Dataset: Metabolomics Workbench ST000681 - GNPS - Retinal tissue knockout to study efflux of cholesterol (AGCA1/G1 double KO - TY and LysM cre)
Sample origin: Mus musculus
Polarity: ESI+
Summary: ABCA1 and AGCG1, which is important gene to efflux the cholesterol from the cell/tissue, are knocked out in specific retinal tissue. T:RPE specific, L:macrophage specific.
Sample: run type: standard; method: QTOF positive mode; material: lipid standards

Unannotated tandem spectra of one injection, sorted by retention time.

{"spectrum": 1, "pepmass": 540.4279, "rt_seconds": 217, "mass": [540.4216, 523.3983, 191.1064, 271.1173, 253.1069, 165.0909, 235.0964, 211.0966, 207.1016, 522.4158, 209.1178, 505.3871, 189.0914, 149.0963], "rel_int": [1000, 536, 260, 250, 188, 118, 92, 73, 44, 39, 38, 38, 29, 26]}

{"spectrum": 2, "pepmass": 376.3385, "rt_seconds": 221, "mass": [341.3035, 359.3159, 267.2696, 285.2768, 57.0727], "rel_int": [1000, 591, 233, 58, 31]}

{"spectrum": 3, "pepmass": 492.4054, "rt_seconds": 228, "mass": [102.1283, 492.4040, 475.2992, 338.3413, 363.1739, 338.2179, 419.2360, 307.1082, 321.1934, 251.0477, 149.0229, 256.2619, 391.2848, 60.0827], "rel_int": [1000, 732, 438, 379, 348, 334, 225, 107, 77, 76, 73, 71, 62, 34]}

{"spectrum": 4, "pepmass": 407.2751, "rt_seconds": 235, "mass": [402.3218, 407.2769, 385.2957, 402.2194, 402.3929, 363.2886, 129.1026, 301.1386, 340.3575], "rel_int": [1000, 937, 291, 132, 115, 82, 43, 40, 36]}

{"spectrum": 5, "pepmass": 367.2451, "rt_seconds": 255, "mass": [360.3240, 88.1127, 163.0752, 89.1166, 360.2091, 301.1420, 322.3079, 343.1539, 343.1777, 322.2275, 314.2059], "rel_int": [1000, 954, 404, 337, 197, 89, 53, 47, 44, 39, 34]}

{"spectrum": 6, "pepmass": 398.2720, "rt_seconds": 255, "mass": [360.3250, 367.2528, 163.0748, 322.3079, 367.3688, 280.0989, 360.1995, 360.3537, 301.1361, 367.3455, 367.1977, 251.1832, 381.2622, 59.0614], "rel_int": [1000, 638, 203, 190, 146, 145, 116, 110, 86, 81, 78, 75, 66, 63]}

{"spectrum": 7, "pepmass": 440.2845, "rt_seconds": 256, "mass": [360.3238, 367.2575, 87.0448, 203.1270, 398.2870, 175.1346, 423.2670, 170.0775, 367.3673, 59.0506, 173.1180, 115.0748, 339.3448, 398.2652], "rel_int": [1000, 920, 422, 281, 273, 268, 241, 241, 199, 198, 165, 161, 152, 151]}

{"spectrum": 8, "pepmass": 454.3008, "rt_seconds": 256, "mass": [413.2648, 440.2902, 454.2962, 367.2585, 301.1398, 360.3249, 101.0602, 423.2593, 398.2774, 170.0800], "rel_int": [1000, 376, 285, 63, 56, 52, 49, 46, 38, 37]}

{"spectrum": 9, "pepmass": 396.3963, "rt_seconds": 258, "mass": [350.3414, 59.0632, 396.3938, 101.0614, 379.2318, 351.2357, 217.1432], "rel_int": [1000, 246, 86, 77, 64, 37, 32]}

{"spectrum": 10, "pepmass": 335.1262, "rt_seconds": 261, "mass": [335.1239, 308.2100, 291.1785, 149.0214, 291.1373, 308.1707, 151.1027, 291.2449, 225.1662, 308.2401, 151.0913, 59.0639, 234.1123, 273.1344], "rel_int": [1000, 170, 157, 51, 40, 36, 35, 35, 32, 30, 28, 26, 24, 20]}

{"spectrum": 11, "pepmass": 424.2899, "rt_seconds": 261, "mass": [335.1251, 424.2857, 239.1475, 335.2128, 101.0589, 133.0879, 407.3251, 308.2013, 335.2532, 149.0229, 159.0993, 159.0648], "rel_int": [1000, 470, 180, 77, 74, 74, 70, 62, 55, 51, 33, 32]}

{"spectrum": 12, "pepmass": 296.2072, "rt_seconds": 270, "mass": [149.0230, 279.1611, 205.0854], "rel_int": [1000, 217, 156]}

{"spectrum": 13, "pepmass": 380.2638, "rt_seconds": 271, "mass": [338.3411, 360.3258, 102.1285, 163.0757, 321.3128, 340.3458, 301.1403, 338.2170, 343.1635, 303.2987, 149.0237, 323.1992, 60.0828, 360.2009], "rel_int": [1000, 779, 715, 227, 175, 105, 58, 55, 48, 43, 41, 34, 33, 32]}

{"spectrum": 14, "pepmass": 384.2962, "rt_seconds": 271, "mass": [338.3420, 360.3220, 367.2704, 59.0519, 175.1328, 384.2967, 380.2690, 163.0751, 117.0906, 321.3167, 360.2104, 251.0451, 233.1758, 279.1553], "rel_int": [1000, 804, 766, 351, 231, 222, 212, 173, 150, 145, 95, 92, 79, 67]}

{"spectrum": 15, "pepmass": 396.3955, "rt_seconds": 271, "mass": [59.0630, 367.2682, 360.3246, 338.3421, 384.3344, 384.2964, 101.0599, 396.3911, 379.2330, 321.3129, 175.1320, 217.1471, 233.1720, 380.2681], "rel_int": [1000, 957, 677, 675, 473, 242, 221, 203, 167, 136, 127, 84, 75, 73]}

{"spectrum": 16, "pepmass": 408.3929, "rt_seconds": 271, "mass": [149.0231, 391.2855, 396.2584, 167.0337, 367.2710, 279.1585, 338.3424, 360.3236, 195.1226, 396.3937, 384.3333], "rel_int": [1000, 300, 163, 162, 87, 79, 68, 56, 42, 36, 32]}

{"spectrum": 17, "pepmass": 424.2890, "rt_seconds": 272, "mass": [149.0223, 391.2839, 396.2586, 167.0334, 424.2927, 279.1600, 367.2725, 338.3445, 239.1504, 360.3232, 396.3927, 407.3401, 408.3915, 195.1231], "rel_int": [1000, 410, 163, 153, 117, 98, 78, 57, 56, 49, 45, 42, 36, 32]}

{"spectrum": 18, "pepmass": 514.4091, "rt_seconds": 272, "mass": [391.2823, 424.2875, 149.0239, 396.2597, 424.3768, 239.1484, 424.2495, 367.2694, 514.4113, 167.0347, 279.1607, 497.3879, 338.3428, 384.3390], "rel_int": [1000, 670, 584, 338, 292, 290, 229, 201, 190, 166, 144, 124, 120, 119]}

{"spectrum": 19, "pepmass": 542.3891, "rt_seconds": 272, "mass": [542.3851, 391.2820, 424.2963, 514.4067, 514.3499, 497.3769, 525.3705, 507.3279, 279.1516, 479.3781, 514.2706, 247.1345, 525.3419, 367.2701], "rel_int": [1000, 497, 494, 482, 187, 177, 173, 167, 148, 143, 124, 124, 115, 114]}

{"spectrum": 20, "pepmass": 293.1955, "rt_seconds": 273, "mass": [237.1138, 101.0620, 59.0608, 149.0342, 164.0815, 210.1580, 227.2019, 149.0168, 222.9184, 195.1070, 102.1245, 205.1062, 251.1889, 222.8089], "rel_int": [1000, 902, 499, 403, 370, 359, 311, 302, 246, 230, 219, 177, 131, 123]}

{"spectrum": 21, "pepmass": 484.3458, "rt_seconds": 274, "mass": [426.3048, 484.3446, 409.2797, 467.3255, 101.0601, 293.2040, 217.1463, 426.2237, 275.1827, 175.1336, 177.1121, 233.1730, 293.1718, 409.3544], "rel_int": [1000, 923, 718, 316, 88, 83, 75, 58, 56, 52, 40, 38, 33, 32]}

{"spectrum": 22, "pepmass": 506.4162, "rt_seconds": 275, "mass": [484.3448, 426.2999, 467.3184, 409.2805, 506.4226, 88.1130, 217.1424, 484.2543], "rel_int": [1000, 394, 388, 225, 154, 125, 37, 32]}

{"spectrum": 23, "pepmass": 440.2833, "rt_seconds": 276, "mass": [149.0229, 419.3178, 87.0453, 275.1647, 203.1274, 115.0750, 231.1571, 170.0799, 423.2571, 419.2678, 167.0347, 293.1696, 173.1177, 293.1868], "rel_int": [1000, 374, 96, 72, 72, 70, 64, 61, 59, 56, 55, 45, 44, 42]}

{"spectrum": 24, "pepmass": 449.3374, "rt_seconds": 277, "mass": [59.0630, 449.3392, 440.3021, 419.3134, 149.0229], "rel_int": [1000, 430, 238, 53, 37]}

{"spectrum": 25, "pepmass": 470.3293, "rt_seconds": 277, "mass": [449.3389, 440.2968, 470.3344, 453.3051, 419.3211, 175.1330, 203.1277], "rel_int": [1000, 306, 245, 102, 53, 51, 31]}

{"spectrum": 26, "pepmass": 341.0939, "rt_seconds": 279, "mass": [301.1405, 335.1234, 341.0923], "rel_int": [1000, 501, 243]}

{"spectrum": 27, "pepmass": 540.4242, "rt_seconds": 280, "mass": [301.1394, 540.4236, 341.0925, 335.1243, 523.4003, 191.1050, 253.1055, 271.1178, 165.0900, 341.1644, 235.0964, 211.0934, 157.1217, 247.0531], "rel_int": [1000, 947, 624, 539, 463, 329, 231, 194, 194, 117, 109, 88, 81, 76]}

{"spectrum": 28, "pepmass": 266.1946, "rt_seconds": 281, "mass": [235.1681, 231.1582, 249.1716, 179.1066, 115.0744, 59.0522, 149.0243, 150.0234, 57.0349, 173.1159, 199.0264, 101.0612, 218.1096], "rel_int": [1000, 228, 208, 127, 117, 97, 73, 66, 56, 47, 35, 32, 30]}

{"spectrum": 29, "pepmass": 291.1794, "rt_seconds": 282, "mass": [235.1686, 266.1724, 231.1575, 249.1655, 179.1080, 224.1847, 149.0222, 266.2082, 150.0245, 173.1158, 249.1362, 249.1807, 224.1037, 266.2251], "rel_int": [1000, 825, 425, 235, 202, 156, 151, 118, 104, 99, 96, 94, 91, 89]}

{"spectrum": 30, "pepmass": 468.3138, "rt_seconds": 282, "mass": [366.2637, 468.3163, 283.1751, 279.0968, 366.3656, 177.1114, 366.1411, 133.0838, 349.2265, 233.1769, 366.3506, 366.1950, 366.2156, 175.1348], "rel_int": [1000, 628, 178, 123, 71, 60, 59, 50, 46, 41, 40, 36, 36, 36]}

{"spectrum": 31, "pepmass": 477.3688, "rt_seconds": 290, "mass": [477.3665, 59.0626, 442.3233, 460.2885, 301.1353], "rel_int": [1000, 771, 46, 37, 23]}

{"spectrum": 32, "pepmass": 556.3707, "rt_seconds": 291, "mass": [556.3770, 477.3682, 371.2280, 477.2902, 539.3967, 477.2249, 133.0848, 177.1111, 251.0899, 269.1027, 203.1277, 521.3842, 223.0992, 301.1455], "rel_int": [1000, 427, 208, 128, 68, 66, 56, 45, 45, 41, 40, 40, 27, 24]}

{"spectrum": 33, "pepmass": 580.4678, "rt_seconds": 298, "mass": [544.3975, 302.1445, 301.1397, 580.4725, 59.0621], "rel_int": [1000, 286, 267, 170, 30]}

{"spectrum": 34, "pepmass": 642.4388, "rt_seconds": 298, "mass": [544.3965, 302.1449, 301.1417, 580.4653, 625.4120, 580.2935, 580.5480, 580.3514, 505.3595], "rel_int": [1000, 625, 577, 517, 320, 143, 89, 49, 39]}

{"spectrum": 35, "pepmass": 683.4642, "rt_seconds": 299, "mass": [683.4578, 642.4730, 544.3964, 625.4106, 580.4634, 301.1404, 302.1440, 580.5392, 642.4178, 580.3061, 642.5507, 505.3492, 607.3791, 59.0620], "rel_int": [1000, 915, 788, 781, 423, 390, 380, 188, 185, 135, 117, 106, 91, 90]}

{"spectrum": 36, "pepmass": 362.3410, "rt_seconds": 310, "mass": [362.3383, 327.2507, 345.2617, 309.2416, 277.2171, 295.2261, 165.0811, 163.0760, 345.2287, 164.0764, 345.2964, 279.1802, 217.1435, 302.1467], "rel_int": [1000, 188, 132, 101, 56, 52, 20, 20, 18, 18, 16, 15, 15, 15]}

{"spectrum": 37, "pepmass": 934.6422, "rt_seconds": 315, "mass": [934.6394, 749.4268, 693.3624, 527.3007, 637.2989, 731.4111, 522.4149, 805.4841, 581.2346, 471.2363, 675.3503, 415.1741, 539.4397, 861.5425], "rel_int": [1000, 200, 122, 83, 80, 76, 75, 60, 54, 50, 50, 37, 33, 29]}

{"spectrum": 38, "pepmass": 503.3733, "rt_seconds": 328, "mass": [503.3700, 464.4445, 264.2683, 482.3333, 482.4517, 282.2796, 446.4315, 482.3770, 252.2676, 434.4341], "rel_int": [1000, 708, 572, 126, 124, 71, 69, 47, 47, 23]}

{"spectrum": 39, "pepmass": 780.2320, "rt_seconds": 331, "mass": [780.2282, 504.3797, 373.0995, 504.4377, 745.1870, 357.0658, 447.2930, 447.1148, 372.1006, 375.0985, 374.0972, 431.0867, 299.0697, 301.0568], "rel_int": [1000, 167, 164, 142, 141, 139, 120, 110, 71, 71, 69, 67, 62, 62]}

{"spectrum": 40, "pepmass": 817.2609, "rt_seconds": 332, "mass": [817.2553, 780.2271, 59.0629, 745.1939, 373.0989, 357.0680, 447.1198, 374.1003, 375.0956, 372.1039, 359.0682, 371.0960, 504.4380, 431.0859], "rel_int": [1000, 369, 132, 59, 49, 38, 27, 26, 25, 19, 19, 18, 18, 18]}

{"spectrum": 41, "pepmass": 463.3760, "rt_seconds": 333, "mass": [452.4078, 149.0237, 203.1276, 182.1166, 391.2832, 427.3803, 315.2578, 279.1609, 165.0919, 167.0324, 452.3415, 452.3076, 139.1128, 239.1432], "rel_int": [1000, 834, 680, 673, 571, 560, 251, 145, 137, 109, 90, 84, 84, 61]}

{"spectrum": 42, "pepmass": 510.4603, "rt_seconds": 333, "mass": [452.4084, 203.1287, 391.2799, 59.0629, 182.1179, 427.3750, 510.4576, 149.0231, 463.3715, 279.1566, 391.3020, 444.4058, 315.2565, 167.0445], "rel_int": [1000, 612, 475, 468, 443, 435, 415, 304, 258, 223, 189, 146, 117, 81]}

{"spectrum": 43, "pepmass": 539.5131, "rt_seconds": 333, "mass": [59.0627, 452.4092, 391.2803, 510.4564, 427.3790, 203.1257, 182.1160, 522.4152, 88.1135, 315.2496, 149.0230, 279.1594, 463.3768, 510.3976], "rel_int": [1000, 966, 561, 529, 488, 372, 243, 240, 232, 223, 221, 175, 173, 116]}

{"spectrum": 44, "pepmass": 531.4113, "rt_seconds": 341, "mass": [412.2900, 531.4053, 395.2636, 412.4147, 212.2366, 345.2063, 175.1310, 227.2009, 291.2014, 203.1283, 367.2793, 233.1740, 449.3615, 273.1893], "rel_int": [1000, 991, 883, 618, 179, 135, 111, 106, 90, 77, 70, 67, 60, 56]}

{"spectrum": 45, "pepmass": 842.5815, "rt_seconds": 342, "mass": [739.5691, 842.5801, 556.5057, 680.4995, 531.4070, 59.0622, 582.5501], "rel_int": [1000, 551, 195, 115, 57, 36, 33]}

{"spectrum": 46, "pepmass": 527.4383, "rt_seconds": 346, "mass": [527.4358, 203.1272, 427.3057, 59.0631, 427.3729, 410.2790, 427.2631, 410.2988, 427.2298, 315.2507, 427.1701, 410.2578, 410.3981, 341.1331], "rel_int": [1000, 734, 645, 504, 408, 213, 167, 161, 159, 141, 104, 98, 91, 70]}

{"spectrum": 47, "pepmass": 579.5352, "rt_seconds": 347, "mass": [301.1408, 579.5312, 556.4022, 527.4379], "rel_int": [1000, 587, 296, 30]}

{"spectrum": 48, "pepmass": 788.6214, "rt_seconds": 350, "mass": [788.6252, 703.5732, 184.0732, 703.4719, 547.3981, 564.4344], "rel_int": [1000, 874, 432, 105, 55, 50]}

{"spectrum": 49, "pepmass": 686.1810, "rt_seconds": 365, "mass": [686.1804, 371.1010, 355.0711, 391.2887, 149.0234, 299.0629, 279.1566, 297.0836, 223.0648, 205.0833, 373.0831, 167.0340, 429.0858, 431.0754], "rel_int": [1000, 700, 648, 548, 542, 436, 302, 269, 207, 143, 121, 112, 104, 92]}

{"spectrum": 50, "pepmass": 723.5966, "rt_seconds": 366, "mass": [723.5960, 664.5179, 686.1783, 540.5311, 355.0712, 371.1014, 391.2826, 299.0629, 223.0634, 279.1590, 297.0838, 149.0249, 373.0718, 429.0896], "rel_int": [1000, 223, 159, 133, 112, 88, 71, 57, 38, 35, 34, 25, 25, 23]}

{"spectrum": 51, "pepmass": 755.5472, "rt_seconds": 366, "mass": [755.5461, 723.5966, 664.5251, 696.4722, 540.5325, 162.9533, 355.0707, 686.1814], "rel_int": [1000, 802, 212, 203, 112, 36, 35, 33]}

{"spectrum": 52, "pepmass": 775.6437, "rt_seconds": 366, "mass": [717.5897, 184.0733, 775.6441, 755.5472], "rel_int": [1000, 198, 169, 41]}

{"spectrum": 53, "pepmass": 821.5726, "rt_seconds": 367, "mass": [815.5595, 739.5714, 821.5731, 717.5889, 680.4998, 556.5074, 696.4635, 458.2336, 775.6442], "rel_int": [1000, 401, 375, 258, 116, 48, 35, 33, 31]}

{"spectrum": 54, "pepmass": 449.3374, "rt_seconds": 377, "mass": [413.2662, 59.0629, 449.3370, 366.2634, 301.1409], "rel_int": [1000, 695, 270, 74, 60]}

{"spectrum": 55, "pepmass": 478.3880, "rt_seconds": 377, "mass": [413.2666, 88.1133, 449.3396, 478.3897, 301.1389, 366.2598], "rel_int": [1000, 891, 361, 249, 61, 47]}

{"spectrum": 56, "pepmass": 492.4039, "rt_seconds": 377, "mass": [413.2672, 449.3382, 478.3918, 102.1285, 366.2693, 492.4012, 363.1724, 301.1436, 475.2972, 307.1130], "rel_int": [1000, 459, 377, 229, 86, 65, 57, 49, 44, 31]}

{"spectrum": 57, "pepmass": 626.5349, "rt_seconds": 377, "mass": [413.2665, 609.5093, 478.3922, 449.3335, 309.2425, 327.2518, 295.2284, 277.2154, 492.4051, 475.2881, 363.1752, 366.2601, 492.3270, 419.2551], "rel_int": [1000, 558, 459, 437, 306, 274, 217, 212, 206, 105, 102, 92, 75, 69]}

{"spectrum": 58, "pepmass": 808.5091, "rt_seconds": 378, "mass": [786.5245, 802.4908, 808.5099, 715.4536, 579.5326, 532.2347, 207.9986, 609.5091, 699.4913], "rel_int": [1000, 183, 110, 90, 69, 50, 39, 32, 31]}

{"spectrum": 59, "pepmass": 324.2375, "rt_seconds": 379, "mass": [59.0509, 173.1199, 307.2053, 115.0767, 87.0483, 289.1907, 97.0640, 149.0269, 87.0412, 69.0714, 279.1659, 242.2518, 57.0721, 101.0653], "rel_int": [1000, 654, 634, 575, 395, 231, 216, 193, 190, 188, 151, 141, 137, 136]}

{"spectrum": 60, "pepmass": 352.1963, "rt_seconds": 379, "mass": [324.3257, 74.0977, 338.3430, 338.2333, 324.2068, 338.2086, 115.0727, 231.1647, 87.0449, 307.2046, 289.1975, 59.0518, 324.1167, 352.1995], "rel_int": [1000, 958, 840, 503, 416, 331, 292, 241, 238, 235, 234, 184, 174, 168]}

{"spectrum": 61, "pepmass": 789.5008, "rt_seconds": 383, "mass": [789.5017, 583.5474, 596.4889, 581.5421, 210.9761, 582.5435, 772.6019, 579.4576, 772.5551, 561.4474, 309.1703, 391.2833, 580.5286, 733.4651], "rel_int": [1000, 144, 106, 92, 52, 49, 48, 37, 32, 31, 27, 22, 20, 18]}

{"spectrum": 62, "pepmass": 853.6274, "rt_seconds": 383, "mass": [789.4966, 838.6604, 853.6313, 838.6202, 580.5377, 579.5335, 583.5460, 581.5405], "rel_int": [1000, 265, 156, 80, 75, 67, 50, 42]}

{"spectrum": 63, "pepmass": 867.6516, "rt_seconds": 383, "mass": [809.6008, 789.4965, 867.6555, 838.6512, 853.6272, 59.0630, 579.5314], "rel_int": [1000, 304, 198, 99, 74, 42, 30]}

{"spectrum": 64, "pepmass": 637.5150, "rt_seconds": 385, "mass": [637.5149, 59.0631, 620.4999, 620.4677, 342.0993, 602.4727], "rel_int": [1000, 231, 28, 9, 8, 7]}

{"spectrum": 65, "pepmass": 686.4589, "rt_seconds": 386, "mass": [391.2839, 637.5149, 279.1593, 149.0226, 523.4734, 686.4677, 637.3952, 205.0858, 167.0337, 441.3237, 413.2882, 537.4905], "rel_int": [1000, 417, 409, 396, 226, 193, 120, 103, 101, 76, 61, 31]}

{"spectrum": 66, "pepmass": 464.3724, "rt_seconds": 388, "mass": [380.2727, 74.0980, 380.3874, 251.0468, 149.0219, 363.3128, 380.2165, 195.1194, 279.1623, 380.3463, 277.1880, 277.1580, 279.0962, 363.1708], "rel_int": [1000, 608, 199, 139, 130, 122, 106, 101, 85, 84, 81, 69, 68, 59]}

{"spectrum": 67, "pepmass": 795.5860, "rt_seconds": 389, "mass": [579.5336, 778.5602, 795.5864], "rel_int": [1000, 198, 128]}

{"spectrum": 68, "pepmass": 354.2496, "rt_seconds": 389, "mass": [337.2243, 59.0521, 87.0462, 354.2467, 175.1342, 309.2269, 203.1289, 117.0936, 74.0986, 207.1490, 163.0991, 57.0394, 115.0742, 103.0798], "rel_int": [1000, 744, 446, 421, 360, 233, 175, 175, 116, 109, 81, 67, 54, 51]}

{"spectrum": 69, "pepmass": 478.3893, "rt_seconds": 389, "mass": [88.1132, 478.3866, 337.2203, 354.2488], "rel_int": [1000, 152, 103, 57]}

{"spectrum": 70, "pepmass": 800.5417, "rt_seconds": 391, "mass": [786.5257, 800.5396, 579.5316, 207.9980, 764.5472, 222.0128, 699.4934, 601.5220], "rel_int": [1000, 510, 422, 109, 106, 104, 38, 32]}

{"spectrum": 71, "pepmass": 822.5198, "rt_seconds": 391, "mass": [800.5364, 786.5205, 579.5322, 822.5222, 222.0136, 764.5505], "rel_int": [1000, 851, 289, 274, 137, 60]}

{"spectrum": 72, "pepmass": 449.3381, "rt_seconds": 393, "mass": [59.0628, 449.3358, 301.1396, 425.3068, 442.3400, 367.2718, 409.2765, 384.3258, 175.1309], "rel_int": [1000, 296, 127, 111, 110, 89, 51, 43, 31]}

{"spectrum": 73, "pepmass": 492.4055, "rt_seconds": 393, "mass": [449.3399, 102.1274, 301.1402, 442.3379, 492.4042, 425.3129, 367.2715, 384.3350, 426.2910, 409.2834, 335.1201, 337.2117, 382.2775, 442.3111], "rel_int": [1000, 633, 246, 193, 191, 183, 146, 121, 111, 87, 79, 73, 64, 61]}

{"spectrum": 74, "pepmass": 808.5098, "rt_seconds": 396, "mass": [808.5030, 413.2668, 721.4761, 556.3766, 556.4344, 371.2291, 451.2210, 301.1415], "rel_int": [1000, 541, 315, 177, 82, 31, 28, 21]}

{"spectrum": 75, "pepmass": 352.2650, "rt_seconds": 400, "mass": [273.1671, 74.0978, 309.2257, 87.0442, 115.0741, 256.2489, 88.1131, 261.1031, 256.2722, 175.1322, 57.0333, 59.0563, 97.0630, 289.2110], "rel_int": [1000, 828, 116, 87, 77, 69, 56, 52, 52, 50, 47, 41, 37, 37]}

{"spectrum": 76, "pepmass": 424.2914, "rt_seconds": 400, "mass": [337.2229, 354.2500, 352.3567, 273.1683, 424.2910, 352.2541, 239.1509, 354.2917, 309.2329, 352.2287, 203.1242, 175.1331, 354.3618, 309.2175], "rel_int": [1000, 697, 566, 353, 340, 233, 149, 130, 122, 121, 112, 105, 101, 65]}

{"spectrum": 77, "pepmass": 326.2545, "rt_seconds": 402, "mass": [309.2254, 59.0513, 175.1293, 317.1804, 292.9865, 317.1211, 117.0888, 219.1199, 317.1357, 173.0467, 303.1690, 115.0802, 87.0506, 193.1429], "rel_int": [1000, 621, 269, 226, 196, 192, 182, 75, 68, 67, 66, 54, 53, 53]}

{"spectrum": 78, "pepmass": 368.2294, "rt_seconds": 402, "mass": [309.2290, 351.2379, 88.1133, 101.0586, 368.2331, 89.1153, 326.2648, 317.2118, 59.0504, 233.1758, 317.1086, 317.1922, 131.0670, 159.0975], "rel_int": [1000, 979, 853, 762, 666, 456, 401, 383, 336, 254, 235, 222, 214, 201]}

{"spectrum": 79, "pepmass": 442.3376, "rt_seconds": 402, "mass": [442.3337, 396.2560, 425.3061, 351.2359, 309.2298, 175.1329, 425.3336, 59.0530, 368.2608, 233.1746, 117.0946, 368.4300, 303.1727, 317.1120], "rel_int": [1000, 732, 643, 574, 440, 315, 246, 237, 234, 202, 153, 137, 125, 122]}

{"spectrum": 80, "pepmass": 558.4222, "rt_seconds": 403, "mass": [558.4181, 425.3112, 442.3366, 464.3672, 541.3909, 175.1307, 396.2663, 351.2312, 233.1697, 309.2285, 464.4029, 59.0523, 435.3279, 368.2739], "rel_int": [1000, 826, 688, 259, 240, 232, 214, 186, 176, 142, 135, 122, 107, 89]}

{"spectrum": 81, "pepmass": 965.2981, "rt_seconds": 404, "mass": [965.2955, 924.2715, 429.0847, 355.0688, 371.0983, 889.2291, 445.1197, 59.0630, 359.0294, 299.0620], "rel_int": [1000, 623, 121, 119, 118, 83, 73, 67, 38, 24]}

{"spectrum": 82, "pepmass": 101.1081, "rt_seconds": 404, "mass": [59.0625, 101.1101, 60.0474, 58.0667, 55.0544], "rel_int": [1000, 559, 353, 58, 57]}

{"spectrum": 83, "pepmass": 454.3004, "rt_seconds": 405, "mass": [413.2654, 454.2971, 149.0233, 151.0279, 150.0276, 371.2032, 313.1464, 371.1737, 371.3161, 207.0906, 101.0624, 59.0530, 159.0666, 217.1433], "rel_int": [1000, 694, 537, 305, 294, 206, 167, 165, 141, 137, 131, 95, 85, 77]}

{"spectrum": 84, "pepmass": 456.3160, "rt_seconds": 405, "mass": [413.2666, 454.2966, 151.0288, 149.0246, 456.3169, 454.2577, 313.1460, 415.2657, 150.0269, 371.1972, 281.1704, 414.2589, 206.0852, 221.1450], "rel_int": [1000, 503, 234, 153, 135, 128, 124, 102, 93, 74, 69, 68, 63, 62]}

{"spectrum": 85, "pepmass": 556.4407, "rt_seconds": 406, "mass": [413.2703, 454.3027, 492.4092, 456.3209, 371.2275, 133.0903, 149.0220, 454.2565, 371.2000, 475.2971, 454.3192, 556.4488, 281.1695, 175.1314], "rel_int": [1000, 613, 366, 344, 334, 255, 227, 222, 215, 206, 177, 167, 159, 158]}

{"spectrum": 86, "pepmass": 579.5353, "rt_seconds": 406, "mass": [579.5351, 301.1391, 413.2646, 492.4007, 456.3148, 556.3733, 556.4273, 556.4550, 454.2950, 371.2298, 556.3527, 454.3185, 475.2861], "rel_int": [1000, 725, 148, 83, 59, 47, 39, 37, 35, 33, 31, 25, 24]}

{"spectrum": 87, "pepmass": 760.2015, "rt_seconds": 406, "mass": [579.5315, 699.4896, 301.1406, 601.5184, 760.1971, 371.0994, 413.2674, 355.0693, 556.3862, 492.4013, 579.3020, 577.6898], "rel_int": [1000, 851, 364, 261, 203, 144, 75, 74, 38, 33, 33, 30]}

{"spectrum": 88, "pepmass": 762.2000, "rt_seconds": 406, "mass": [579.5323, 699.4940, 301.1425, 371.1033, 760.2014, 601.5161, 355.0704, 760.5865, 762.1970, 299.0644, 760.1730, 223.0621, 579.2974, 184.0730], "rel_int": [1000, 848, 307, 283, 275, 268, 242, 107, 97, 96, 93, 73, 60, 58]}

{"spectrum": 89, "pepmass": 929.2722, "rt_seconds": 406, "mass": [699.4967, 579.5334, 760.1949, 371.1002, 762.2023, 601.5161, 355.0714, 301.1389, 762.5919, 373.0941, 357.0719, 372.0966, 579.2904, 929.2793], "rel_int": [1000, 982, 432, 359, 304, 291, 239, 205, 180, 131, 121, 107, 90, 89]}

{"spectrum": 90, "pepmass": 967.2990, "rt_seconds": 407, "mass": [967.2943, 699.4908, 579.5372, 760.2029, 929.2520, 762.2082, 301.1388, 371.1009, 601.5151, 579.5091, 760.5886, 59.0644, 355.0752, 579.3064], "rel_int": [1000, 984, 656, 373, 366, 252, 242, 236, 233, 172, 126, 126, 125, 109]}

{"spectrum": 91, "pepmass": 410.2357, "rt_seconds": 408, "mass": [366.2625, 132.1370, 279.0941, 149.0219, 203.1290, 59.0612, 393.2860, 366.1908, 175.1324, 303.1482, 115.0754, 87.0454, 233.1747, 231.1600], "rel_int": [1000, 180, 172, 60, 55, 55, 52, 47, 47, 42, 42, 42, 39, 36]}
